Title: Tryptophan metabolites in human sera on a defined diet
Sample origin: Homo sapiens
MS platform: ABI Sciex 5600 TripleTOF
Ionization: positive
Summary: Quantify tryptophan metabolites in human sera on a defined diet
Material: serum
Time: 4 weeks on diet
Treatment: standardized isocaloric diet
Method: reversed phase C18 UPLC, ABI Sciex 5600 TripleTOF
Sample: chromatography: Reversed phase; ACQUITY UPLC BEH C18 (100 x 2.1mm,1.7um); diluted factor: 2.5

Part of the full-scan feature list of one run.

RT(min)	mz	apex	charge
16.45	311.334	2.2e2	-
16.45	197.140	1.9e2	-
16.45	327.117	1.4e2	-
16.45	269.173	1.3e2	-
16.45	234.119	1.3e2	-
16.45	335.260	1.1e2	-
16.45	283.148	1.1e2	-
16.45	140.082	9.1e1	-
16.45	117.081	8.1e1	-
16.48	135.130	8.9e2	-
16.48	216.183	8.9e2	-
16.48	165.144	7.3e2	-
16.48	170.171	4.6e2	-
16.48	147.131	4.1e2	-
16.48	145.115	3.6e2	-
16.48	153.143	3.1e2	-
16.48	491.437	2.4e2	-
16.48	121.112	2.3e2	-
16.48	241.135	1.8e2	-
16.48	81.076	1.5e2	-
16.48	178.139	1.5e2	-
16.48	350.298	1.4e2	-
16.48	279.157	1.0e2	-
16.48	93.077	1.0e2	-
16.48	107.095	8.8e1	-
16.52	396.301	1.0e3	1
16.52	340.326	8.8e2	-
16.52	242.239	7.6e2	-
16.52	240.224	4.1e2	-
16.52	267.176	3.1e2	-
16.52	395.327	2.8e2	-
16.52	306.314	2.6e2	-
16.52	430.371	2.6e2	-
16.52	462.392	9.5e1	-
16.52	365.285	7.8e1	-
16.60	311.295	5.4e2	-
16.60	283.211	2.8e2	-
16.60	473.393	2.6e2	-
16.60	84.003	1.9e2	-
16.60	348.331	1.6e2	-
16.60	237.177	1.3e2	-
16.60	241.205	1.1e2	-
16.64	323.236	1.0e3	-
16.64	266.205	9.5e2	-
16.64	209.176	7.6e2	-
16.64	243.239	7.4e2	-
16.64	223.195	6.2e2	-
16.64	211.193	5.5e2	-
16.64	123.128	4.5e2	-
16.64	193.180	4.2e2	-
16.64	337.190	3.8e2	-
16.64	109.111	3.6e2	-
16.64	137.145	3.4e2	-
16.64	485.447	3.1e2	-
16.64	351.296	2.9e2	-
16.64	179.161	2.7e2	-
16.64	401.357	2.6e2	-
16.64	181.177	2.5e2	-
16.64	416.338	2.4e2	-
16.64	431.370	1.9e2	-
16.64	151.163	1.9e2	-
16.64	205.183	1.6e2	-
16.64	177.183	1.4e2	-
16.68	375.337	8.5e2	-
16.68	301.248	7.7e2	-
16.68	481.412	7.5e2	-
16.68	52.021	7.5e2	-
16.68	433.348	6.6e2	-
16.68	55.045	6.0e2	-
16.68	195.123	5.7e2	-
16.68	481.377	4.3e2	-
16.68	55.011	2.5e2	-
16.68	169.140	2.5e2	-
16.68	327.242	2.4e2	-
16.68	371.274	2.4e2	-
16.68	405.350	2.4e2	-
16.68	301.179	2.4e2	-
16.68	431.410	2.3e2	-
16.68	365.184	2.0e2	-
16.68	340.392	1.4e2	-
16.68	369.240	1.3e2	-
16.68	358.326	1.3e2	-
16.68	187.169	1.2e2	-
16.68	140.001	1.1e2	-
16.68	182.981	1.0e2	-
16.68	253.172	8.9e1	-
16.68	138.143	8.8e1	-
16.68	103.964	8.6e1	-
16.71	427.301	8.8e2	1
16.71	499.393	8.0e2	-
16.71	227.227	6.4e2	-
16.71	236.193	5.0e2	-
16.71	449.420	3.8e2	-
16.71	421.403	3.5e2	-
16.71	423.335	1.3e2	-
16.71	242.312	1.3e2	-
16.71	360.363	1.1e2	-
16.71	169.105	9.4e1	-
16.75	214.205	8.9e2	-
16.75	482.468	5.9e2	-
16.75	281.281	5.5e2	-
16.75	197.175	3.3e2	-
16.75	377.374	3.1e2	-
16.75	213.172	2.2e2	-
16.75	395.378	1.7e2	-
16.75	329.310	1.5e2	-
16.75	309.243	1.5e2	-
16.75	331.249	9.8e1	-
16.75	223.159	9.2e1	-
16.75	149.147	8.2e1	-
16.79	313.182	3.0e2	-
16.79	239.117	2.7e2	-
16.79	430.319	2.2e2	-
16.79	270.310	2.1e2	-
16.79	325.204	1.5e2	-
16.79	234.121	1.4e2	-
16.79	381.235	1.1e2	-
16.79	153.107	1.1e2	-
16.83	329.197	1.1e2	-
16.83	323.298	9.9e1	-
16.83	265.210	9.8e1	-
16.87	394.351	6.9e2	-
16.87	259.222	3.7e2	-
16.87	357.192	3.3e2	-
16.87	306.315	2.7e2	-
16.87	378.379	2.2e2	-
16.87	393.263	2.1e2	-
16.87	323.188	1.7e2	-
16.87	340.396	1.6e2	-
16.87	462.388	1.5e2	-
16.91	165.146	1.1e3	-
16.91	163.130	1.1e3	-
16.91	147.131	9.0e2	-
16.91	340.329	8.3e2	-
16.91	181.142	5.8e2	-
16.91	192.157	5.4e2	-
16.91	239.176	5.0e2	-
16.91	185.134	4.0e2	-
16.91	420.371	3.4e2	-
16.91	95.094	3.3e2	-
16.91	376.341	2.8e2	-
16.91	130.062	2.6e2	-
16.91	161.148	2.5e2	-
16.91	115.975	2.1e2	-
16.91	258.132	1.8e2	-
16.91	221.142	1.2e2	-
16.94	403.405	6.3e2	-
16.94	439.398	1.6e2	-
16.94	468.441	1.3e2	-
16.94	111.127	1.2e2	-
16.94	237.138	1.2e2	-
16.98	371.362	6.6e2	-
16.98	369.233	4.4e2	-
16.98	221.178	4.1e2	-
16.98	317.245	3.8e2	-
16.98	481.313	3.3e2	-
16.98	255.261	3.0e2	-
16.98	267.195	2.9e2	-
16.98	295.186	1.6e2	-
16.98	413.016	1.5e2	-
16.98	311.222	1.1e2	-
16.98	257.168	1.1e2	-
16.98	399.254	1.1e2	-
16.98	359.182	9.8e1	-
16.98	129.066	8.9e1	-
17.02	220.205	1.5e2	-
17.02	475.293	1.2e2	-
17.02	309.243	1.0e2	-
17.02	425.274	9.7e1	-
17.06	283.297	9.9e2	-
17.06	374.350	5.2e2	-
17.06	469.372	2.5e2	-
17.06	430.379	2.4e2	-
17.06	355.155	1.5e2	-
17.06	303.267	1.2e2	-
17.06	477.422	1.0e2	-
17.06	182.981	1.0e2	-
17.06	389.350	9.8e1	-
17.10	277.248	2.3e2	-
17.10	356.334	2.1e2	-
17.10	367.218	1.1e2	-
17.14	412.011	5.5e2	-
17.14	359.342	3.0e2	-
17.14	208.154	2.4e2	-
17.14	390.097	2.3e2	-
17.14	482.371	2.1e2	-
17.14	475.402	1.8e2	-
17.14	406.346	1.4e2	-
17.14	365.184	1.4e2	-
17.14	193.143	1.0e2	-
17.14	181.104	8.1e1	-
17.14	423.384	6.9e1	-
17.17	351.294	7.6e2	-
17.17	305.194	6.4e2	1
17.17	332.157	4.9e2	1
17.17	385.359	4.6e2	-
17.17	358.178	4.0e2	-
17.17	136.125	3.2e2	-
17.17	459.370	2.9e2	-
17.17	407.362	2.8e2	-
17.17	215.149	2.5e2	-
17.17	211.192	2.2e2	-
17.17	155.123	2.1e2	-
17.17	273.200	2.1e2	-
17.17	178.178	2.0e2	-
17.17	220.137	1.8e2	-
17.17	255.729	1.8e2	-
17.17	121.039	1.7e2	-
17.17	171.118	1.7e2	-
17.17	421.316	1.7e2	-
17.17	164.160	1.7e2	-
17.17	213.134	1.6e2	-
17.17	226.977	1.6e2	-
17.17	199.117	1.6e2	-
17.17	125.998	1.4e2	-
17.17	342.196	1.4e2	-
17.17	253.171	1.4e2	-
17.17	410.311	1.4e2	-
17.17	193.107	1.4e2	-
17.17	403.334	1.3e2	-
17.17	277.174	1.3e2	-
17.17	187.079	1.2e2	-
17.17	220.014	1.2e2	-
17.17	205.004	1.1e2	-
17.17	158.170	1.1e2	-
17.17	493.273	1.1e2	-
17.17	227.226	1.0e2	-
17.17	227.159	1.0e2	-
17.17	140.000	1.0e2	-
17.17	379.327	9.0e1	-
17.21	80.055	6.6e2	-
17.21	53.016	5.4e2	-
17.21	52.021	4.6e2	-
17.21	317.145	3.7e2	-
17.21	69.050	3.2e2	-
17.21	123.111	3.0e2	-
17.21	69.999	2.7e2	-
17.21	84.003	1.9e2	-
17.21	371.148	1.8e2	-
17.21	99.977	1.7e2	-
17.21	433.422	1.5e2	-
17.21	471.286	1.4e2	-
17.21	94.073	1.4e2	-
17.21	331.322	1.4e2	-
17.21	229.168	1.2e2	-
17.21	96.969	1.2e2	-
17.21	268.135	1.2e2	-
17.21	251.156	1.1e2	-
17.21	339.308	1.1e2	-
17.21	369.360	1.0e2	-
17.21	61.011	1.0e2	-
17.21	103.964	9.8e1	-
17.21	157.100	7.8e1	-
17.21	246.036	7.4e1	-
17.25	84.966	1.6e2	-
17.25	368.347	1.2e2	-
17.25	271.298	9.2e1	-
17.25	337.205	9.1e1	-
17.29	357.323	3.4e2	-
17.29	313.311	3.4e2	-
17.29	417.345	2.2e2	-
17.29	188.074	1.8e2	-
17.29	376.341	1.8e2	-
17.29	455.375	1.2e2	-
17.29	396.374	9.4e1	-
17.29	293.244	9.3e1	-
17.33	255.226	2.4e2	-
17.33	267.151	2.4e2	-
17.33	293.167	1.5e2	-
17.37	377.352	3.1e2	-
17.37	223.195	3.0e2	-
17.40	461.383	1.1e3	-
17.40	469.375	1.0e3	-
17.40	338.241	7.2e2	-
17.40	366.278	6.8e2	-
17.40	306.308	2.8e2	-
17.44	285.164	7.0e2	-
17.44	240.259	6.4e2	-
17.44	128.119	5.9e2	-
17.44	177.181	5.9e2	-
17.44	142.136	5.7e2	-
17.44	97.109	5.3e2	-
17.44	282.173	4.8e2	-
17.44	284.788	4.4e2	-
17.44	301.791	4.2e2	-
17.44	283.648	3.8e2	-
17.44	181.213	3.4e2	-
17.44	215.207	2.8e2	-
17.44	167.160	2.5e2	-
17.44	199.210	2.3e2	-
17.44	295.154	1.6e2	-
17.48	184.190	6.7e2	-
17.48	282.617	4.5e2	-
17.48	191.201	4.2e2	-
17.48	339.246	3.3e2	-
17.48	170.172	3.1e2	-
17.48	451.437	2.9e2	-
17.48	111.128	2.8e2	-
17.48	281.307	2.7e2	-
17.48	350.298	2.5e2	-
17.52	212.225	1.0e3	-
17.52	198.208	8.5e2	-
17.52	163.164	8.1e2	-
17.52	491.434	6.7e2	-
17.52	259.199	6.4e2	-
17.52	477.376	6.3e2	-
17.52	137.145	6.0e2	-
17.52	284.615	5.9e2	-
17.52	135.129	4.8e2	-
17.52	165.183	4.5e2	-
17.52	264.301	4.2e2	-
17.52	301.109	4.1e2	-
17.52	156.154	3.8e2	-
17.56	467.432	1.1e3	-
17.56	427.301	6.9e2	-
17.56	292.296	5.9e2	1
17.56	149.148	5.9e2	-
17.56	287.271	5.5e2	-
17.56	409.345	4.7e2	-
17.56	428.304	4.2e2	-
17.56	109.110	3.2e2	-
17.56	384.254	3.0e2	-
17.56	81.076	2.8e2	-
17.56	123.128	2.7e2	-
17.56	151.163	2.7e2	-
17.60	160.633	1.1e3	-
17.60	394.342	9.7e2	-
17.60	199.189	7.0e2	-
17.60	311.187	6.7e2	-
17.60	95.092	6.2e2	-
17.60	349.228	6.0e2	-
17.60	473.410	5.2e2	-
17.60	185.174	3.4e2	-
17.60	153.142	3.4e2	-
17.60	181.178	3.2e2	-
17.60	121.112	3.0e2	-
17.60	157.139	3.0e2	-
17.60	107.095	2.8e2	-
17.60	99.978	2.7e2	-
17.60	161.149	2.7e2	-
17.60	90.515	2.3e2	-
17.60	139.125	2.3e2	-
17.60	150.040	2.2e2	-
17.60	195.158	1.4e2	-
17.63	217.129	9.6e2	1
17.63	124.098	8.9e2	-
17.63	108.090	7.7e2	-
17.63	305.193	7.3e2	-
17.63	98.969	4.6e2	-
17.63	69.999	2.6e2	-
17.63	416.329	1.9e2	-
17.63	384.374	1.6e2	-
17.63	103.965	1.2e2	-
17.63	138.992	8.3e1	-
17.67	442.360	2.4e2	-
17.67	235.195	2.0e2	-
17.67	385.230	1.6e2	-
17.67	153.106	1.0e2	-
17.71	429.374	9.1e2	-
17.71	371.358	3.1e2	-
17.71	420.372	1.5e2	-
17.75	313.312	1.1e3	-
17.75	331.325	7.2e2	-
17.75	435.397	1.8e2	-
17.75	245.110	1.1e2	-
17.79	365.311	2.1e2	-
17.79	303.177	8.7e1	-
17.83	366.278	7.0e2	1
17.83	405.327	1.8e2	-
17.83	381.242	1.5e2	-
17.83	369.235	1.4e2	-
17.83	477.369	1.0e2	-
17.83	341.242	9.5e1	-
17.83	253.246	8.2e1	-
17.86	219.235	5.7e2	-
17.86	212.225	5.2e2	-
17.86	293.206	5.2e2	-
17.86	149.147	4.3e2	-
17.86	163.129	4.1e2	-
17.86	198.207	4.0e2	-
17.86	142.136	3.6e2	-
17.86	184.190	3.5e2	-
17.86	170.171	3.5e2	-
17.86	463.398	3.1e2	-
17.86	336.365	2.8e2	-
17.86	229.242	2.7e2	-
17.86	371.276	2.6e2	-
17.86	165.180	2.5e2	-
17.86	279.264	2.4e2	-
17.86	111.125	2.2e2	-
17.86	211.229	2.2e2	-
17.86	171.099	2.1e2	-
17.86	358.355	1.7e2	-
17.86	355.150	1.3e2	-
17.86	277.209	8.9e1	-
17.86	240.223	8.3e1	-
17.90	376.366	1.0e3	-
17.90	270.310	8.7e2	-
17.90	354.380	6.5e2	-
17.90	301.290	5.2e2	-
